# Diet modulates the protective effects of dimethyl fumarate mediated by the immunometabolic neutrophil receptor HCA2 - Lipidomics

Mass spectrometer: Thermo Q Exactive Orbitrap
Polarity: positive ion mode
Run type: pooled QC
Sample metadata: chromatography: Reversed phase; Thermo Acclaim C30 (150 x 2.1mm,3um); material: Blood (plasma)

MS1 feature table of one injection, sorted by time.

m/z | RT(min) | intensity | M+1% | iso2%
962.7186 | 14.85 | 3.2e6 | 61 | 27
836.1650 | 14.85 | 2.6e6 | - | -
1578.1222 | 14.85 | 2.4e6 | 65 | -
1578.6243 | 14.85 | 2.1e6 | - | -
1589.1136 | 14.85 | 1.8e6 | 97 | -
776.5908 | 14.85 | 1.5e6 | 46 | -
2298.5998 | 14.85 | 1.4e6 | - | -
835.5989 | 14.85 | 1.3e6 | 49 | -
744.6252 | 14.85 | 1.2e6 | 51 | -
1182.2734 | 14.85 | 1.2e6 | 148 | -
1995.9490 | 14.85 | 1.2e6 | - | -
467.4085 | 14.85 | 1.1e6 | - | -
1996.4506 | 14.85 | 1.0e6 | - | -
1466.9048 | 14.85 | 9.0e5 | - | -
1270.9821 | 14.85 | 7.7e5 | 164 | -
1284.4942 | 14.85 | 7.3e5 | 65 | -
776.4377 | 14.85 | 6.7e5 | - | -
775.9349 | 14.85 | 6.0e5 | 215 | -
1528.8791 | 14.85 | 5.9e5 | - | -
1216.7701 | 14.85 | 5.2e5 | - | -
1609.2929 | 14.85 | 4.5e5 | - | -
897.6352 | 14.85 | 4.2e5 | - | -
988.6303 | 14.85 | 3.8e5 | - | -
776.9383 | 14.85 | 2.5e5 | - | -
1597.8723 | 14.85 | 2.4e5 | - | -
732.5886 | 14.91 | 2.4e6 | 59 | -
920.6423 | 14.91 | 1.2e6 | - | -
1040.6309 | 14.91 | 9.8e5 | 35 | -
808.6174 | 14.91 | 9.5e5 | - | -
591.5701 | 14.91 | 8.9e5 | - | -
898.6665 | 14.91 | 6.6e5 | 58 | -
904.1528 | 14.91 | 5.8e5 | - | -
754.5709 | 14.91 | 5.0e5 | - | -
1631.3207 | 14.91 | 5.0e5 | - | -
782.6478 | 14.91 | 4.0e5 | - | -
766.6074 | 14.91 | 3.5e5 | - | -
585.4292 | 14.96 | 7.5e5 | - | -
1108.6170 | 14.96 | 6.3e5 | 54 | -
1175.6037 | 14.96 | 5.6e5 | - | -
890.6631 | 14.96 | 5.2e5 | - | -
1121.6310 | 14.96 | 3.9e5 | - | -
962.6161 | 14.96 | 3.2e5 | - | -
731.5788 | 14.96 | 2.8e5 | - | -
1056.6180 | 14.96 | 2.4e5 | - | -
812.6141 | 15.01 | 6.6e6 | 58 | -
838.6286 | 15.01 | 6.4e6 | 54 | -
906.6165 | 15.01 | 1.4e6 | 50 | -
994.7250 | 15.01 | 1.3e6 | 60 | -
1625.2855 | 15.01 | 6.8e5 | 85 | -
616.5633 | 15.01 | 6.5e5 | 42 | -
1604.3112 | 15.01 | 3.7e5 | - | -
1282.8435 | 15.01 | 2.9e5 | - | -
664.5875 | 15.01 | 2.4e5 | - | -
842.6621 | 15.06 | 2.2e6 | 55 | -
1622.3295 | 15.06 | 1.9e6 | 103 | 58
643.5272 | 15.06 | 1.6e6 | - | -
880.6014 | 15.06 | 1.3e6 | 55 | -
891.6592 | 15.06 | 6.1e5 | - | -
864.6444 | 15.06 | 5.7e5 | 62 | -
637.6245 | 15.06 | 4.8e5 | - | -
1600.3572 | 15.06 | 4.6e5 | 103 | -
1430.1883 | 15.06 | 4.5e5 | - | -
1216.4923 | 15.06 | 4.1e5 | - | -
778.5739 | 15.06 | 3.4e5 | - | -
959.6415 | 15.06 | 3.4e5 | - | -
1027.6276 | 15.06 | 3.1e5 | 63 | -
1574.3296 | 15.06 | 3.1e5 | - | -
800.5536 | 15.06 | 2.9e5 | - | -
771.6405 | 15.06 | 2.5e5 | - | -
787.7884 | 15.06 | 2.0e5 | - | -
1042.5926 | 15.06 | 1.8e5 | - | -
1217.4788 | 15.06 | 1.8e5 | - | -
782.6066 | 15.11 | 9.3e6 | 50 | 13
877.6383 | 15.11 | 5.3e6 | 54 | 18
641.5867 | 15.11 | 2.2e6 | 40 | 11
756.5907 | 15.11 | 1.9e6 | 50 | -
804.5871 | 15.11 | 1.6e6 | 48 | -
945.6260 | 15.11 | 1.6e6 | 59 | 18
1596.3113 | 15.11 | 1.6e6 | 99 | 43
1013.6133 | 15.11 | 1.3e6 | 51 | 15
1081.6003 | 15.11 | 7.2e5 | 56 | -
819.6942 | 15.11 | 6.9e5 | 50 | -
825.6220 | 15.11 | 6.2e5 | 51 | -
867.6092 | 15.11 | 5.7e5 | 48 | 47
659.6066 | 15.11 | 5.1e5 | 55 | -
854.6682 | 15.11 | 4.8e5 | 69 | -
750.5748 | 15.11 | 4.6e5 | 42 | -
1569.2694 | 15.11 | 4.5e5 | - | -
1149.5894 | 15.11 | 4.3e5 | - | -
962.5447 | 15.11 | 3.9e5 | - | -
670.6348 | 15.11 | 3.8e5 | - | -
1591.2473 | 15.11 | 3.4e5 | 76 | -
935.5925 | 15.11 | 3.1e5 | 56 | 49
601.5160 | 15.11 | 3.0e5 | - | -
810.1538 | 15.11 | 2.9e5 | - | -
1095.6187 | 15.11 | 2.5e5 | - | -
1003.5838 | 15.11 | 2.5e5 | - | -
933.7157 | 15.11 | 2.4e5 | - | -
769.6578 | 15.11 | 2.3e5 | - | -
800.6527 | 15.16 | 8.9e6 | 52 | 14
